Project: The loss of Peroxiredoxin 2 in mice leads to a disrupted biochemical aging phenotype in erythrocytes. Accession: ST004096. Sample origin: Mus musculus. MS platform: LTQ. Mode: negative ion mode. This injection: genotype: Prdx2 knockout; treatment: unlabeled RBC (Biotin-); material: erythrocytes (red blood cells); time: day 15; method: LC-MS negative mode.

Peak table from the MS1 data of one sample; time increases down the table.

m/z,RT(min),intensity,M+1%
506.5,5.55,1.2e4,-
846.2,5.55,1.2e4,-
327.4,5.55,9.9e3,-
398.6,5.55,9.5e3,-
788.4,5.55,8.3e3,-
397.3,5.55,7.3e3,-
710.5,5.55,5.4e3,-
130.2,5.55,5.4e3,-
569.8,5.55,4.7e3,-
493.4,5.55,4.4e3,-
689.7,5.55,4.3e3,-
467.5,5.55,3.6e3,-
623.8,5.55,3.3e3,-
590.6,5.55,2.6e3,-
920.5,5.55,2.5e3,-
422.6,5.56,9.3e3,-
904.8,5.56,6.9e3,-
210.2,5.56,6.8e3,-
741.5,5.56,6.2e3,48
651.7,5.56,5.5e3,-
108.1,5.56,5.5e3,-
552.5,5.56,3.5e3,-
411.3,5.56,2.9e3,-
645.8,5.56,1.2e4,-
771.9,5.56,9.9e3,-
400.3,5.56,9.5e3,-
816.4,5.56,9.4e3,-
374.4,5.56,7.5e3,-
393.0,5.56,7.4e3,-
264.3,5.56,5.8e3,-
848.4,5.56,5.6e3,-
564.8,5.56,5.3e3,-
435.3,5.56,5.2e3,-
607.0,5.56,4.8e3,-
289.3,5.56,4.5e3,-
605.9,5.56,4.2e3,-
876.6,5.57,1.5e4,-
386.7,5.57,1.0e4,-
815.5,5.57,8.9e3,-
695.5,5.57,6.5e3,-
776.6,5.57,5.8e3,-
655.9,5.57,5.6e3,-
504.6,5.57,5.5e3,-
596.3,5.57,4.9e3,-
628.7,5.57,4.7e3,-
496.8,5.57,3.9e3,-
280.5,5.57,1.2e4,-
861.2,5.57,1.1e4,70
659.6,5.57,9.7e3,-
450.3,5.57,9.3e3,-
660.6,5.57,9.1e3,-
324.3,5.57,7.8e3,-
455.4,5.57,7.6e3,-
519.6,5.57,7.6e3,-
390.3,5.57,6.8e3,-
197.1,5.57,6.3e3,-
453.2,5.57,5.9e3,-
402.2,5.57,5.7e3,-
891.4,5.57,4.4e3,-
471.3,5.57,3.9e3,-
668.5,5.57,3.6e3,-
768.9,5.57,3.4e3,-
662.7,5.58,9.9e3,-
301.1,5.58,9.7e3,-
644.7,5.58,6.9e3,-
720.6,5.58,5.8e3,-
539.5,5.58,4.8e3,-
344.1,5.58,4.7e3,-
691.5,5.58,4.7e3,-
546.4,5.58,3.8e3,-
118.3,5.58,2.8e3,-
420.5,5.59,1.0e4,-
779.6,5.59,8.6e3,55
889.3,5.59,6.0e3,-
693.2,5.59,4.2e3,-
421.2,5.59,6.7e3,-
276.6,5.59,6.4e3,-
408.5,5.59,5.6e3,-
220.3,5.59,5.1e3,-
176.2,5.60,1.1e4,-
479.2,5.60,1.1e4,-
439.4,5.60,1.1e4,-
645.4,5.60,8.8e3,-
563.4,5.60,8.6e3,-
437.4,5.60,8.5e3,-
273.3,5.60,7.1e3,-
666.8,5.60,6.6e3,-
682.4,5.60,4.4e3,-
877.0,5.61,1.4e4,-
415.3,5.61,1.4e4,-
466.3,5.61,1.2e4,-
618.2,5.61,1.2e4,-
144.1,5.61,1.1e4,-
326.5,5.61,1.1e4,-
509.1,5.61,1.0e4,-
572.9,5.61,1.0e4,-
140.1,5.61,8.5e3,-
758.4,5.61,8.3e3,-
890.3,5.61,8.2e3,-
906.5,5.61,7.6e3,-
436.5,5.61,6.6e3,-
188.2,5.61,6.2e3,-
193.4,5.61,1.4e4,-
120.2,5.61,1.4e4,-
239.1,5.61,1.3e4,-
338.3,5.61,1.2e4,-
155.2,5.61,1.1e4,-
805.4,5.61,1.1e4,-
484.1,5.61,1.1e4,-
125.2,5.61,1.0e4,-
744.9,5.61,9.7e3,-
817.0,5.61,9.7e3,-
154.2,5.61,7.9e3,-
667.6,5.61,7.6e3,-
673.6,5.61,6.0e3,-
457.8,5.61,5.9e3,-
488.3,5.61,3.6e3,-
846.3,5.62,1.5e4,-
408.0,5.62,1.4e4,-
478.2,5.62,1.3e4,-
788.4,5.62,1.3e4,-
470.3,5.62,1.2e4,-
694.4,5.62,8.7e3,-
424.2,5.62,8.1e3,-
632.1,5.62,7.9e3,-
653.6,5.62,6.1e3,-
521.5,5.62,6.1e3,-
442.2,5.63,1.1e4,-
818.4,5.63,1.1e4,-
132.2,5.63,1.1e4,-
840.6,5.63,1.1e4,-
463.6,5.63,9.2e3,-
268.2,5.63,8.9e3,-
430.4,5.63,8.4e3,-
414.3,5.63,7.1e3,-
804.9,5.63,6.5e3,-
879.2,5.63,5.9e3,-
571.3,5.63,5.4e3,-
468.5,5.63,1.3e4,-
328.4,5.63,1.3e4,-
399.1,5.63,1.2e4,-
374.8,5.63,8.2e3,-
882.0,5.63,8.2e3,-
954.0,5.63,6.1e3,-
496.2,5.63,5.9e3,-
467.4,5.63,5.3e3,-
201.2,5.64,1.4e4,-
141.1,5.64,1.3e4,-
280.5,5.64,1.1e4,-
615.3,5.64,9.4e3,-
513.6,5.64,6.6e3,-
156.1,5.64,6.2e3,-
595.2,5.64,5.7e3,-
451.3,5.64,5.4e3,-
510.9,5.64,5.1e3,-
288.8,5.64,5.0e3,-
616.1,5.65,1.3e4,-
538.6,5.65,1.0e4,-
687.2,5.65,8.2e3,-
443.5,5.65,8.1e3,-
870.3,5.65,6.0e3,-
208.5,5.65,5.7e3,-
751.6,5.65,4.9e3,-
623.8,5.65,4.6e3,-
553.0,5.65,4.5e3,-
474.4,5.66,9.1e3,-
396.6,5.66,9.0e3,-
296.6,5.66,8.9e3,-
792.6,5.66,7.2e3,-
909.8,5.66,6.7e3,-
780.2,5.66,5.1e3,-
705.6,5.66,4.8e3,-
801.1,5.66,4.1e3,-
537.5,5.66,3.4e3,-
798.8,5.66,3.2e3,-
763.8,5.66,1.2e4,-
182.2,5.66,1.0e4,-
847.2,5.66,9.2e3,-
508.4,5.66,5.3e3,-
681.6,5.66,4.9e3,-
771.2,5.66,3.0e3,-
247.3,5.66,2.6e3,-
420.6,5.67,1.1e4,-
746.6,5.67,1.0e4,-
502.5,5.67,9.6e3,-
356.7,5.67,9.4e3,-
212.1,5.67,8.1e3,-
689.4,5.67,6.4e3,-
433.4,5.67,5.6e3,-
391.3,5.67,5.2e3,-
262.7,5.67,5.1e3,-
360.8,5.67,4.4e3,-
450.4,5.67,3.9e3,-
803.9,5.67,2.8e3,-
242.2,5.67,1.3e4,-
526.4,5.67,1.3e4,-
695.3,5.67,1.1e4,-
548.3,5.67,1.1e4,-
410.6,5.67,7.6e3,-
371.3,5.67,6.2e3,-
666.6,5.67,5.7e3,-
507.5,5.67,5.1e3,-
539.6,5.67,3.7e3,-
386.3,5.68,7.4e3,-
354.6,5.68,7.2e3,-
424.5,5.68,5.7e3,-
904.6,5.68,4.8e3,-
307.3,5.68,4.6e3,-
142.2,5.68,3.2e3,-
788.5,5.69,1.4e4,-
174.0,5.69,6.6e3,-
817.7,5.69,5.6e3,-
925.8,5.69,5.4e3,-
678.9,5.69,4.1e3,-
853.7,5.69,2.7e3,-
527.5,5.70,1.4e4,-
622.6,5.70,1.1e4,-
222.2,5.70,1.0e4,-
882.1,5.70,8.7e3,-
300.4,5.70,8.1e3,-
555.7,5.70,8.0e3,-
341.4,5.70,7.9e3,-
414.7,5.70,6.9e3,-
889.8,5.70,5.1e3,-
192.3,5.70,3.9e3,-
452.5,5.70,1.4e4,-
826.4,5.70,1.3e4,-
223.3,5.70,9.3e3,-
863.4,5.70,7.5e3,-
396.9,5.70,7.4e3,-
472.3,5.70,5.4e3,-
530.8,5.70,4.9e3,-
639.7,5.70,4.6e3,-
800.3,5.70,4.1e3,-
233.1,5.70,3.9e3,-
665.4,5.70,3.7e3,-
475.4,5.71,1.2e4,-
392.8,5.71,1.1e4,-
369.4,5.71,7.6e3,-
709.5,5.71,7.2e3,-
196.1,5.71,6.7e3,-
411.4,5.71,6.0e3,-
610.9,5.71,5.1e3,-
693.4,5.71,4.7e3,-
426.5,5.71,4.3e3,-
723.4,5.71,3.8e3,-
613.3,5.71,3.6e3,-
483.3,5.72,1.0e4,-
786.5,5.72,9.5e3,-
780.5,5.72,6.3e3,-
216.2,5.72,3.4e3,-
844.3,5.72,1.5e4,-
402.2,5.72,1.2e4,-
373.6,5.72,9.0e3,-
230.3,5.72,6.9e3,-
674.6,5.72,6.0e3,-
431.4,5.72,5.3e3,-
388.2,5.72,4.8e3,-
292.3,5.72,3.7e3,-
805.3,5.73,8.2e3,-
482.8,5.73,5.5e3,-
304.4,5.73,5.0e3,-
337.5,5.73,4.0e3,-
813.5,5.73,1.4e4,-
839.6,5.73,1.3e4,-
356.3,5.73,1.2e4,-
212.1,5.73,1.1e4,-
326.4,5.73,9.2e3,-
889.1,5.73,8.7e3,-
413.3,5.73,8.6e3,-
204.1,5.73,5.4e3,-
910.1,5.73,5.0e3,-
868.1,5.73,3.5e3,-
276.5,5.74,1.4e4,-
244.2,5.74,1.1e4,-
204.5,5.74,7.5e3,-
780.1,5.74,7.0e3,-
707.2,5.74,4.8e3,-
862.1,5.75,1.3e4,86
423.3,5.75,1.2e4,-
400.7,5.75,1.1e4,-
314.2,5.75,9.7e3,-
382.3,5.75,9.2e3,-
796.0,5.75,8.6e3,-
399.6,5.75,7.7e3,-
690.7,5.75,6.4e3,-
421.1,5.75,5.9e3,-
323.4,5.75,5.2e3,-
520.5,5.75,5.1e3,-
273.2,5.75,4.9e3,-
456.5,5.75,4.8e3,-
687.0,5.75,4.6e3,-
238.3,5.75,4.3e3,-
623.7,5.75,3.9e3,-
886.3,5.75,1.2e4,-
840.4,5.75,7.0e3,-
482.4,5.75,6.2e3,-
563.6,5.75,6.0e3,-
439.8,5.75,5.4e3,-
368.4,5.75,5.2e3,-
260.1,5.75,4.9e3,-
709.7,5.75,4.8e3,-
435.3,5.75,3.6e3,-
872.7,5.76,1.2e4,-
581.3,5.76,8.8e3,-
138.2,5.76,7.7e3,-
511.6,5.76,6.8e3,-
681.0,5.76,6.7e3,-
689.0,5.76,6.0e3,-
437.5,5.76,5.9e3,-
638.8,5.76,5.5e3,-
534.7,5.76,5.3e3,-
675.7,5.76,5.0e3,-
553.9,5.76,4.8e3,-
391.1,5.76,4.7e3,-
342.4,5.76,3.8e3,-
597.6,5.76,2.8e3,-
392.6,5.77,1.4e4,-
570.0,5.77,1.1e4,-
298.4,5.77,9.5e3,-
846.4,5.77,7.8e3,-
693.9,5.77,7.2e3,-
827.5,5.77,6.9e3,-
567.6,5.77,6.5e3,-
361.4,5.77,5.2e3,-
616.4,5.77,4.9e3,-
926.4,5.77,4.3e3,-
864.6,5.77,2.4e3,-
628.3,5.78,1.3e4,-
779.0,5.78,1.2e4,-
871.6,5.78,1.2e4,-
197.2,5.78,8.6e3,-
280.3,5.78,7.5e3,-
521.8,5.78,7.5e3,-
235.3,5.78,5.1e3,-
438.5,5.78,4.5e3,-
265.2,5.78,3.9e3,-
444.3,5.78,1.1e4,-
709.3,5.78,1.1e4,-
641.8,5.78,8.6e3,-
721.3,5.78,6.7e3,-
352.7,5.78,5.5e3,-
824.5,5.78,4.2e3,-
308.4,5.78,2.8e3,-
860.0,5.79,1.5e4,-
162.2,5.79,1.3e4,-
236.3,5.79,1.2e4,-
498.0,5.79,1.1e4,-
841.4,5.79,1.1e4,-
642.2,5.79,1.0e4,-
334.4,5.79,1.0e4,-
556.1,5.79,8.9e3,-
207.2,5.79,8.9e3,-
354.5,5.79,8.8e3,-
795.4,5.79,8.6e3,-
510.6,5.79,7.3e3,-
467.2,5.79,7.2e3,-
574.6,5.79,6.1e3,-
355.8,5.79,5.9e3,-
557.3,5.79,5.4e3,-
379.5,5.79,3.4e3,-
383.4,5.80,1.1e4,-
327.3,5.80,9.4e3,-
562.6,5.80,8.7e3,-
371.3,5.80,7.2e3,-
629.2,5.80,5.4e3,-
680.3,5.80,4.1e3,-
306.4,5.80,4.0e3,-
707.9,5.80,4.0e3,-
289.2,5.80,3.9e3,-
849.0,5.80,3.1e3,-
561.6,5.80,1.2e4,-
358.3,5.80,8.5e3,-
258.5,5.80,7.6e3,-
688.2,5.80,6.9e3,-
607.7,5.80,6.8e3,-
160.2,5.80,6.0e3,-
508.6,5.80,5.3e3,-
527.4,5.80,4.7e3,-
797.3,5.80,3.9e3,-
455.5,5.80,3.1e3,-
773.7,5.81,1.4e4,-
393.4,5.81,1.1e4,-
822.2,5.81,1.1e4,-
442.3,5.81,8.8e3,-
210.2,5.81,8.3e3,-
397.7,5.81,7.9e3,-
427.6,5.81,6.4e3,-
388.7,5.81,5.8e3,-
883.5,5.81,5.7e3,-
616.9,5.81,5.6e3,-
429.2,5.81,5.6e3,-
465.4,5.81,5.1e3,-
780.9,5.81,4.8e3,-
597.3,5.81,4.7e3,-
571.1,5.81,4.5e3,-
142.2,5.81,4.0e3,-
457.3,5.81,3.7e3,-
612.2,5.81,3.5e3,-
497.3,5.82,1.1e4,-
